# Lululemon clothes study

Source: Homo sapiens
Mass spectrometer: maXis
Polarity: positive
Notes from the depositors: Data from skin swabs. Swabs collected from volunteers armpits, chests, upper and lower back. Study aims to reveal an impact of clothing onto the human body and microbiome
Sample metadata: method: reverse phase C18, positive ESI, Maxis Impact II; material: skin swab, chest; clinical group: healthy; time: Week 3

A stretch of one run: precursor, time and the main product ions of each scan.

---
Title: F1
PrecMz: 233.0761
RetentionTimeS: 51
mz: [233.076,231.088,217.134,216.141,215.144,197.112,187.141,182.024,163.068,160.064,157.087,133.109,132.097,132.028]
intensity: [100,31,33,32,33,39,36,37,25,32,41,36,31,36]

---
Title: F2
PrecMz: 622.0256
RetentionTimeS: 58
mz: [622.026,556.780,477.974,455.984,416.973,413.977,372.033,371.964,311.928,265.942,250.908,248.918,227.931,167.938]
intensity: [100,12,14,14,13,12,14,12,13,14,12,13,18,13]

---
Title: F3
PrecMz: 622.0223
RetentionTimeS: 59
mz: [622.030,540.014,477.999,475.965,384.961,354.964,351.961,349.959,269.935,268.994,253.110,229.984,208.958,149.058]
intensity: [100,28,20,19,25,22,26,20,20,26,20,23,22,32]

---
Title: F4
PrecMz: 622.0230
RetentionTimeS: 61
mz: [622.030,499.720,494.999,475.995,393.976,387.200,373.962,332.010,269.946,247.922,229.987,215.038,212.915,204.976]
intensity: [100,14,13,15,15,14,18,14,15,15,14,22,14,13]

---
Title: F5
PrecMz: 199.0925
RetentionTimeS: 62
mz: [199.095,111.083]
intensity: [100,17]

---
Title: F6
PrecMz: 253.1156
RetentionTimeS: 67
mz: [253.119,237.085,235.106,235.010,232.022,219.217,209.085,185.043,166.089,163.084,140.059,129.065,120.082,81.061]
intensity: [100,11,58,10,17,10,13,20,25,18,15,17,16,12]

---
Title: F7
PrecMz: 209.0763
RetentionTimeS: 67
mz: [209.078,192.999,191.070,176.074,175.105,162.002,149.059,135.084,109.104]
intensity: [100,22,17,19,23,19,24,12,16]

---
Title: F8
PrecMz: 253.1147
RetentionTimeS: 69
mz: [235.157,235.109,216.114,207.034,166.084,146.073,139.047,121.040]
intensity: [45,100,15,34,72,38,53,41]

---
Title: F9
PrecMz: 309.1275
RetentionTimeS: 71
mz: [309.131,307.144,300.183,292.197,291.037,285.069,235.111,219.191,169.016,166.088,149.094,120.080,117.094]
intensity: [100,10,15,15,17,24,14,21,31,19,21,24,30]

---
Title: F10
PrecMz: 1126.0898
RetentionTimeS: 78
mz: [922.004,917.133,907.131,793.480,769.161,436.983,362.917,250.062,249.046,206.103,205.097,188.071,188.046,146.099]
intensity: [28,19,13,18,14,13,18,15,15,26,100,63,32,17]

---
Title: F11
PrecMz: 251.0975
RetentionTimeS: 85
mz: [249.115,235.099,215.129,214.090,209.085,196.942,189.115,170.046,167.003,152.029]
intensity: [32,59,51,80,80,44,41,49,100,61]

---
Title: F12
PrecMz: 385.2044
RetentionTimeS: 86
mz: [385.204,382.909,339.054,228.059,227.112,226.102,225.093,223.743,203.118,203.078,184.102,183.098,178.998,151.075]
intensity: [10,11,9,9,10,18,100,6,10,12,28,94,12,9]

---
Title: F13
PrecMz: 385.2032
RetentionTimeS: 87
mz: [350.845,338.178,265.083,257.176,243.063,235.065,226.054,225.887,225.163,225.095,223.094,185.092,183.098,183.062]
intensity: [17,18,15,16,17,21,19,17,19,100,13,19,48,14]

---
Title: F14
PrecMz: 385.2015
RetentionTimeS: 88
mz: [316.084,265.151,255.232,235.086,234.031,226.818,226.103,225.127,225.097,223.130,184.104,183.101,180.103,158.965]
intensity: [13,8,12,12,10,8,13,17,100,8,8,54,9,16]

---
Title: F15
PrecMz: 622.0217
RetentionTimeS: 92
mz: [622.029,557.993,540.003,475.987,472.054,470.377,435.028,413.252,394.970,329.948,311.947,287.930,247.929,186.974]
intensity: [100,22,23,20,17,18,18,15,18,17,29,18,17,15]

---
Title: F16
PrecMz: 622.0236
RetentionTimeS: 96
mz: [622.028,603.950,540.017,424.074,413.961,351.935,331.950,312.891,309.952,288.021,269.936,254.939,248.917,227.936]
intensity: [100,18,16,16,17,17,16,18,16,14,28,18,16,15]

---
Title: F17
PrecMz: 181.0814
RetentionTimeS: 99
mz: [181.083,177.978,173.056,163.937,159.968,157.969,149.988,148.978,144.992,141.957,141.086,116.971,97.969,95.973]
intensity: [100,15,8,13,23,9,9,7,7,16,9,6,4,9]

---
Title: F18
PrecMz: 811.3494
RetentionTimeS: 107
mz: [811.360,741.740,587.189,537.238,536.242,518.255,422.096,329.037,300.051,298.156,282.121,276.119,267.110,110.070]
intensity: [100,36,37,31,51,36,32,29,39,32,31,33,35,36]

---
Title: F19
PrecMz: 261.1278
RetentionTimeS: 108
mz: [261.131,254.037,234.982,231.134,230.084,219.040,216.117,207.137,179.070,143.106,113.058,89.060]
intensity: [100,5,7,6,8,7,8,6,6,6,6,9]

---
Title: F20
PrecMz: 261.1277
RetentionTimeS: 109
mz: [255.009,245.071,242.134,227.134,209.111,183.071,166.088,155.067,133.052,113.061,102.088]
intensity: [58,62,48,73,88,42,35,73,65,70,100]

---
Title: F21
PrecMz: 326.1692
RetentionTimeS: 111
mz: [326.171,310.093,308.129,281.157,271.190,267.152,256.184,191.177,171.991,159.085,156.075,136.076,129.099,110.061]
intensity: [100,15,13,18,14,13,15,13,14,14,15,16,15,14]

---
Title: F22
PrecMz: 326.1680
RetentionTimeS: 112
mz: [326.171,324.168,308.108,282.201,281.158,257.010,230.084,208.159,199.041,189.172,165.065,133.846,110.076,109.075]
intensity: [100,18,17,22,17,22,18,15,15,18,17,18,19,17]

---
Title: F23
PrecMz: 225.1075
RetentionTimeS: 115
mz: [225.108,209.145,207.108,206.959,200.987,195.241,183.100,131.047,129.104,107.086,99.001]
intensity: [100,29,26,13,20,5,16,19,31,25,18]

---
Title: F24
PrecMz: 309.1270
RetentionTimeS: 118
mz: [309.128,293.128,283.061,194.082,175.024,141.090,97.022]
intensity: [100,27,24,24,21,35,5]

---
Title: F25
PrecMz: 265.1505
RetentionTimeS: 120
mz: [265.154,249.073,247.074,239.085,229.107,220.165,211.117,206.092,202.121,193.093,185.054,121.079,120.079,118.079]
intensity: [100,30,41,45,31,49,31,36,38,26,30,42,70,36]

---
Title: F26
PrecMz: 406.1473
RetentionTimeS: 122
mz: [349.194,311.072,305.102,304.089,303.126,303.084,233.087,209.131,205.081,163.038,151.037,142.052,139.040,104.069]
intensity: [27,32,26,27,26,100,35,32,27,29,57,24,29,29]

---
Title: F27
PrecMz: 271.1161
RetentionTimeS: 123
mz: [271.119,259.019,254.094,229.118,213.075,212.071,211.117,200.087,195.090,180.116,180.060,171.070,165.022,162.037]
intensity: [100,14,15,14,17,19,13,22,17,24,14,13,16,16]

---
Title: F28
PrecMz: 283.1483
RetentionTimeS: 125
mz: [281.161,268.149,266.066,265.819,265.141,253.069,249.075,245.074,223.097,203.059,181.114,180.100,160.094,139.040]
intensity: [34,50,75,41,88,91,78,44,100,47,47,72,72,66]

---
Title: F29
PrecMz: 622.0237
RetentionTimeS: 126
mz: [622.031,617.746,558.020,534.241,476.008,432.179,349.968,267.109,246.091,245.934,227.998,225.934,211.099,187.950]
intensity: [100,20,35,21,24,24,20,24,23,48,20,26,21,20]

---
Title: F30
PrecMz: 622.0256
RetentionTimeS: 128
mz: [622.030,566.995,451.196,393.961,351.949,307.112,288.928,280.167,271.160,268.987,261.979,238.146,228.910,210.906]
intensity: [100,15,16,18,15,20,20,17,17,15,21,18,24,16]

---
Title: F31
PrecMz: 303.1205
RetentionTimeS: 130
mz: [286.112,273.168,270.142,224.100,189.096,181.063,157.154,138.061,137.060,134.998,129.105,128.069,86.098,84.089]
intensity: [14,15,13,15,14,22,14,15,100,14,19,15,13,14]

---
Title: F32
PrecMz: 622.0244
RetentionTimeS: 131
mz: [622.031,605.929,540.006,475.996,405.131,373.968,293.083,287.942,269.939,266.924,265.144,263.949,226.911,205.081]
intensity: [100,14,15,14,23,14,13,13,18,14,18,15,14,13]

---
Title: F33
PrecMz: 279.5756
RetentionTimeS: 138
mz: [277.070,269.059,268.172,268.070,263.089,261.119,223.057,214.064,185.081,153.058,149.014,147.066,138.030,115.040]
intensity: [69,36,27,100,33,28,32,31,38,33,37,29,27,31]

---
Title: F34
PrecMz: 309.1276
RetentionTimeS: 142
mz: [309.130,307.112,293.008,285.082,270.060,265.069,265.008,263.115,262.143,251.124,251.073,213.048,136.076,127.095]
intensity: [100,21,21,28,16,29,26,24,19,24,22,29,19,23]

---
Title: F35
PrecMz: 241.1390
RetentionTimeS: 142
mz: [241.142,225.118,225.067,207.128,205.121,199.043,197.182,197.128,191.083,181.086,132.102,111.070,99.045,95.051]
intensity: [100,18,18,20,18,21,19,29,23,43,43,18,33,22]

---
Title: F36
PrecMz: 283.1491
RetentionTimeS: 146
mz: [283.152,281.245,277.035,265.144,260.052,259.108,259.027,254.052,247.280,191.075,184.047,136.074,127.084,120.082]
intensity: [100,16,16,25,14,18,19,16,13,16,14,17,21,13]

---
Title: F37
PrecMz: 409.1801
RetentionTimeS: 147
mz: [400.148,391.093,389.017,386.151,323.147,313.159,286.142,268.077,223.136,203.101,153.089,120.082,120.065,96.081]
intensity: [71,64,58,53,53,58,53,100,51,55,58,53,60,75]

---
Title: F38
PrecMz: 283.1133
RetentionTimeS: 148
mz: [283.115,281.135,265.137,222.081,213.118,207.100,197.093,196.071,193.096,191.103,165.017,161.053,156.095,101.075]
intensity: [100,9,15,9,8,9,10,7,9,8,11,7,11,7]

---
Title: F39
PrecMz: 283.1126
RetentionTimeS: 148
mz: [281.292,281.137,281.088,266.153,263.054,251.062,249.144,247.128,219.135,139.054,139.038,135.125,121.042,95.095]
intensity: [51,56,61,60,53,63,49,100,47,47,63,70,56,56]

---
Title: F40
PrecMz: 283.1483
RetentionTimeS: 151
mz: [283.150,267.145,265.141,256.994,247.239,228.116,222.152,220.147,217.193,203.067,185.080,177.166,172.054,107.083]
intensity: [100,15,23,14,16,14,15,16,18,16,18,16,25,15]

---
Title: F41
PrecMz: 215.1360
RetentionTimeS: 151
mz: [215.139,196.104,169.083,154.127,151.065,149.942,146.072,145.061,133.070,127.111,111.077,95.084,91.057,85.041]
intensity: [100,20,14,22,13,16,14,20,19,18,22,33,28,15]

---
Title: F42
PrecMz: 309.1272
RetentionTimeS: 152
mz: [309.129,298.088,293.222,289.063,286.027,279.148,272.099,266.999,249.059,222.101,212.087,207.105,203.107,132.105]
intensity: [100,18,18,18,21,21,18,18,15,17,16,16,16,15]

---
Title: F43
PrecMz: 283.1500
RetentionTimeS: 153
mz: [283.153,266.147,265.139,251.093,243.030,227.091,225.109,223.094,183.100,163.111,135.076,125.060,115.092,114.054]
intensity: [100,22,35,24,19,17,15,22,22,16,25,21,20,17]

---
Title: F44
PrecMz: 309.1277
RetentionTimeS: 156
mz: [309.132,307.118,270.028,265.148,253.070,251.135,251.093,248.133,245.105,217.164,193.060,184.072,176.103,95.068]
intensity: [100,27,20,19,26,25,25,23,23,23,23,20,19,29]

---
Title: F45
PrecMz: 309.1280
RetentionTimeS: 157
mz: [309.130,293.148,269.092,264.098,253.114,247.136,241.103,226.108,201.001,186.038,175.103,169.086,163.111,103.054]
intensity: [100,16,17,13,19,21,15,13,14,14,12,14,13,12]

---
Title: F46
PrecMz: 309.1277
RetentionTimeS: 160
mz: [309.131,302.163,293.126,291.114,290.094,265.090,261.129,258.081,247.042,239.097,215.050,159.050,146.051,97.065]
intensity: [100,34,22,26,29,29,26,25,25,27,26,22,24,25]

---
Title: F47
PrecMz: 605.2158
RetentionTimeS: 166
mz: [605.222,445.218,345.150,325.212,309.161,303.084,297.129,295.149,267.152,256.066,181.058,170.079,153.089,147.039]
intensity: [100,20,22,25,19,25,22,26,19,21,19,27,19,27]

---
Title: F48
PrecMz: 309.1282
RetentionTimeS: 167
mz: [307.146,307.074,299.066,293.124,261.171,256.005,235.132,232.176,197.093,173.091,165.068,153.126,139.051,137.063]
intensity: [72,57,57,59,72,100,65,65,67,52,61,85,85,67]

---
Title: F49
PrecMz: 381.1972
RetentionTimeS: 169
mz: [381.203,363.186,363.155,345.150,327.142,317.104,271.138,244.161,227.025,183.122,177.066,176.910,143.106,139.054]
intensity: [96,50,100,65,32,25,28,30,25,31,26,29,25,27]

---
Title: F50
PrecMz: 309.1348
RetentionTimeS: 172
mz: [307.154,293.117,275.105,247.139,181.066,181.045,125.096,123.084,121.043,121.018,113.062,109.063,98.958,97.075]
intensity: [81,84,87,81,81,89,100,84,81,84,78,89,78,97]

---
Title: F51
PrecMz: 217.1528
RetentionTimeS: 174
mz: [217.152,207.114,199.145,199.094,185.124,183.089,173.095,157.127,156.140,139.109,114.127,113.058,95.088,85.039]
intensity: [100,13,14,13,14,14,14,13,18,19,17,14,14,21]

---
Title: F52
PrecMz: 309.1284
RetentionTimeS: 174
mz: [309.132,307.151,291.102,285.122,277.016,272.096,239.076,223.135,185.054,179.027,167.103,167.072,149.087,141.126]
intensity: [100,29,19,17,19,20,17,19,27,21,20,19,19,20]

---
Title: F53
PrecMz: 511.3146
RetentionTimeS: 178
mz: [482.194,471.064,364.208,343.107,313.123,269.162,268.159,267.233,267.155,255.158,241.096,197.080,181.050,167.067]
intensity: [4,4,4,4,4,7,25,4,100,4,4,7,28,4]

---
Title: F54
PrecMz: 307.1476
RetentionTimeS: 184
mz: [291.098,289.102,285.103,263.106,255.083,251.195,231.083,219.882,205.071,203.082,175.098,173.098,166.060,124.038]
intensity: [100,50,72,92,56,46,48,48,52,52,64,46,52,58]

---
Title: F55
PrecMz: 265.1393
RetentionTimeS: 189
mz: [265.141,249.146,247.139,247.048,224.097,209.118,209.093,205.086,197.109,189.128,175.113,167.077,151.075,125.071]
intensity: [100,19,10,14,13,13,11,10,10,9,9,9,10,12]

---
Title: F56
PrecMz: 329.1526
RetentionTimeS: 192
mz: [327.212,309.137,285.200,267.106,265.087,255.114,225.088,211.077,197.137,194.082,193.154,190.138,155.059,151.040]
intensity: [64,70,70,74,64,66,100,98,62,66,62,64,66,68]

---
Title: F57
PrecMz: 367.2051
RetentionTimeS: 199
mz: [367.207,349.194,311.149,309.167,309.140,293.164,238.924,215.108,207.062,192.067,190.091,175.087,161.093,109.065]
intensity: [100,41,21,21,25,20,22,24,22,20,21,22,19,23]

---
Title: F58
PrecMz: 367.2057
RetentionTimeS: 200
mz: [367.211,365.193,365.133,349.200,291.129,275.044,253.108,249.069,208.107,194.082,168.099,167.070,163.074,143.106]
intensity: [100,18,14,33,17,15,19,14,21,15,19,21,19,17]

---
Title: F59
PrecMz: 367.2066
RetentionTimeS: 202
mz: [367.209,365.206,346.925,294.144,293.137,266.108,265.141,252.128,251.124,248.036,213.046,207.103,181.050,121.042]
intensity: [100,19,14,15,40,14,20,13,47,16,15,15,15,15]

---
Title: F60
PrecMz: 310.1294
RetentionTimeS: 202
mz: [310.134,291.134,275.117,274.163,264.172,237.134,223.032,221.111,211.143,186.134,171.130,169.125,151.112,121.064]
intensity: [91,58,53,69,60,64,100,73,51,58,60,62,64,60]

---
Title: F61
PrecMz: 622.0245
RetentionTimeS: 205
mz: [622.029,558.017,534.108,475.991,468.099,382.184,289.941,287.944,281.188,250.938,250.910,245.935,143.115,111.104]
intensity: [100,31,24,26,22,27,23,27,27,30,46,34,28,28]

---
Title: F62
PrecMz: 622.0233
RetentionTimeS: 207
mz: [620.044,485.154,477.984,455.963,451.065,435.248,413.993,412.980,395.203,393.965,361.068,310.205,309.169,195.093]
intensity: [78,72,78,72,72,72,72,72,65,65,65,67,100,78]

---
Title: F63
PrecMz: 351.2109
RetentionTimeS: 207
mz: [351.213,333.205,311.097,310.195,292.135,248.032,235.062,221.093,212.125,193.118,191.105,173.134,109.061,101.062]
intensity: [100,19,19,31,17,21,18,22,19,16,20,22,21,24]

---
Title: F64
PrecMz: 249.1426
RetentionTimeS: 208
mz: [249.146,233.075,204.079,201.111,195.118,190.036,166.060,123.053,115.107]
intensity: [100,15,22,16,17,14,12,19,19]

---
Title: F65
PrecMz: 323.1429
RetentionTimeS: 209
mz: [323.145,321.231,307.235,289.152,287.124,285.136,259.189,205.116,172.143,167.021,164.103,149.094,132.085,125.058]
intensity: [100,18,24,19,21,17,34,21,18,22,23,28,22,26]

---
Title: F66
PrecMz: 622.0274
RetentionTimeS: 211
mz: [622.032,593.241,551.203,407.214,402.107,329.967,286.055,274.927,266.138,265.135,246.920,209.073,207.063,183.060]
intensity: [100,19,18,21,17,22,26,22,22,27,18,19,21,20]

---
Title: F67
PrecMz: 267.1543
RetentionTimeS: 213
mz: [267.154,251.198,249.150,247.080,209.157,205.121,203.138,184.058,179.144,163.109,147.114,115.075,93.077]
intensity: [100,17,7,20,17,16,23,13,12,13,11,23,22]

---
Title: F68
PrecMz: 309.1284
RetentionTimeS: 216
mz: [309.126,307.165,291.193,291.136,273.190,221.114,190.050,183.062,143.101,131.050,128.963,127.079,113.059,108.052]
intensity: [100,19,19,18,18,24,18,18,19,21,18,17,38,22]

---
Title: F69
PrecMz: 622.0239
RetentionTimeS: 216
mz: [622.031,538.720,428.025,356.109,346.097,331.165,289.029,274.166,269.940,263.118,161.058,153.064,134.055,97.033]
intensity: [100,19,20,21,18,18,23,18,19,19,18,16,16,18]

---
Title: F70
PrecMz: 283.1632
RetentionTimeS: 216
mz: [213.043,205.141,203.070,189.129,171.117,161.091,147.080,145.087,140.075,135.046,133.071,108.050,107.051,95.049]
intensity: [25,22,26,55,23,31,44,26,22,25,23,29,100,31]

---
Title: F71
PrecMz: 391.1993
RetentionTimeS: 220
mz: [376.220,373.159,337.237,283.135,245.126,227.131,223.061,193.032,177.087,165.091,163.119,156.075,137.081,91.057]
intensity: [56,58,60,60,100,62,77,62,56,65,81,56,85,56]

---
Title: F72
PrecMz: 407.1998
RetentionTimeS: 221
mz: [405.177,389.189,385.219,315.110,303.188,293.130,272.149,252.126,251.121,245.130,218.984,217.120,215.100,193.126]
intensity: [55,59,40,43,44,39,51,45,100,48,45,39,45,39]

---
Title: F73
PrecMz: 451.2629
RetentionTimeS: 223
mz: [451.263,449.250,449.213,436.278,434.228,431.230,420.661,390.936,385.122,350.196,335.190,239.153,217.108,181.082]
intensity: [100,19,31,18,18,18,18,18,19,18,19,18,18,21]

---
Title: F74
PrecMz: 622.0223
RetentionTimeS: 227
mz: [622.031,561.277,558.017,413.978,383.178,365.193,317.107,312.137,303.088,288.924,276.092,234.119,227.923,178.886]
intensity: [100,14,14,16,16,14,18,15,15,16,14,19,14,14]

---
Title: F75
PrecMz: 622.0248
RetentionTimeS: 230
mz: [622.028,603.837,567.328,511.186,413.977,377.095,365.194,363.152,345.150,333.205,329.113,205.078,135.079,120.080]
intensity: [100,19,18,20,20,18,19,29,26,18,18,18,22,18]

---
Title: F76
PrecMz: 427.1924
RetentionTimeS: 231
mz: [427.193,425.256,425.206,414.119,395.231,370.134,348.145,313.098,262.066,225.119,183.058,135.118,123.086,99.078]
intensity: [100,30,66,34,33,35,27,28,37,27,43,31,34,27]

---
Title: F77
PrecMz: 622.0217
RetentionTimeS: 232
mz: [620.362,617.389,597.789,540.000,465.212,394.966,353.030,345.148,307.123,295.118,211.094,209.093,189.090,165.073]
intensity: [72,77,92,100,75,80,75,80,82,72,72,87,75,90]

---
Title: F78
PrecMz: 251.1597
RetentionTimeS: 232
mz: [251.161,249.144,233.185,233.148,233.109,220.120,216.941,207.054,191.059,175.108,167.070,164.092,125.094,123.112]
intensity: [100,12,10,14,12,15,14,11,13,15,19,13,15,13]

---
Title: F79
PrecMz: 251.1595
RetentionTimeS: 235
mz: [249.059,239.020,235.181,232.155,217.158,211.062,209.010,192.178,169.122,156.957,117.091,107.088]
intensity: [64,81,78,19,64,100,56,42,89,61,83,86]

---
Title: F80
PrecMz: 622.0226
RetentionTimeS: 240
mz: [622.027,565.299,521.172,494.693,371.956,365.113,349.194,334.107,333.207,261.145,247.951,211.120,154.079,147.117]
intensity: [100,18,18,21,25,18,18,20,24,20,24,18,19,17]

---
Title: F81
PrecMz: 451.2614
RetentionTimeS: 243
mz: [451.266,449.303,449.246,449.213,433.257,413.281,393.231,367.683,357.181,349.204,335.184,224.103,209.082,191.183]
intensity: [100,24,24,17,17,20,18,20,21,18,19,16,17,19]

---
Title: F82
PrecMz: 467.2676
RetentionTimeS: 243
mz: [467.274,465.278,465.243,441.106,430.290,421.189,383.194,316.133,287.066,277.073,267.155,261.111,253.130,123.079]
intensity: [100,30,28,22,25,23,22,22,27,24,28,26,24,22]

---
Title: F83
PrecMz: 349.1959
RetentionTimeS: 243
mz: [349.197,251.119,246.082,233.152,231.164,215.126,209.137,209.076,157.097,136.118,125.040,113.063,106.115,95.049]
intensity: [100,23,20,15,15,17,23,15,18,17,18,17,22,15]

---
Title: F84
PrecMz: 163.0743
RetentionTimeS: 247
mz: [163.075,105.034]
intensity: [100,63]

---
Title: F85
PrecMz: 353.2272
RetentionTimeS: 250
mz: [353.229,339.175,299.038,267.171,247.127,192.148,191.114,189.126,181.122,181.047,177.167,177.124,135.079,117.001]
intensity: [100,28,22,28,33,25,36,27,23,21,35,32,26,32]

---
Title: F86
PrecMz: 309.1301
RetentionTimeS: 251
mz: [309.130,295.190,291.262,290.169,288.096,275.213,221.129,214.047,211.152,192.090,174.126,139.113,101.061,99.047]
intensity: [100,14,15,14,13,13,17,14,13,20,17,13,13,28]

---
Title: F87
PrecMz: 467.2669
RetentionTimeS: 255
mz: [467.267,465.245,465.165,446.235,430.719,380.236,303.171,259.076,249.112,227.130,173.140,165.088,153.099,99.046]
intensity: [100,77,26,31,26,31,27,34,32,27,26,27,25,37]

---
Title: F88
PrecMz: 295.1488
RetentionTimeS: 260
mz: [295.152,293.209,279.235,277.172,277.106,270.109,259.198,255.228,249.096,239.134,226.024,173.116,161.134,129.044]
intensity: [100,15,27,30,20,28,17,15,17,13,15,18,19,20]

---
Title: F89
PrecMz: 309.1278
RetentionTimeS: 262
mz: [307.196,291.156,281.124,275.120,272.175,255.072,239.171,215.173,163.073,153.128,149.099,141.093,135.120,128.127]
intensity: [78,64,78,72,69,64,75,100,86,69,89,89,78,81]

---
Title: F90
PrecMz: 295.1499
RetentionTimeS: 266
mz: [295.151,279.184,278.214,267.080,235.165,209.113,201.162,180.148,137.081,134.111,133.068,107.050,99.043,87.045]
intensity: [100,21,28,28,24,21,31,22,20,25,20,25,31,22]

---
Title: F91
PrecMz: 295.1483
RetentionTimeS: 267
mz: [295.152,279.328,277.208,256.161,232.134,221.129,211.134,194.124,179.112,137.172,137.123,125.098,110.080,95.086]
intensity: [100,18,23,22,18,18,22,15,25,16,22,22,22,21]
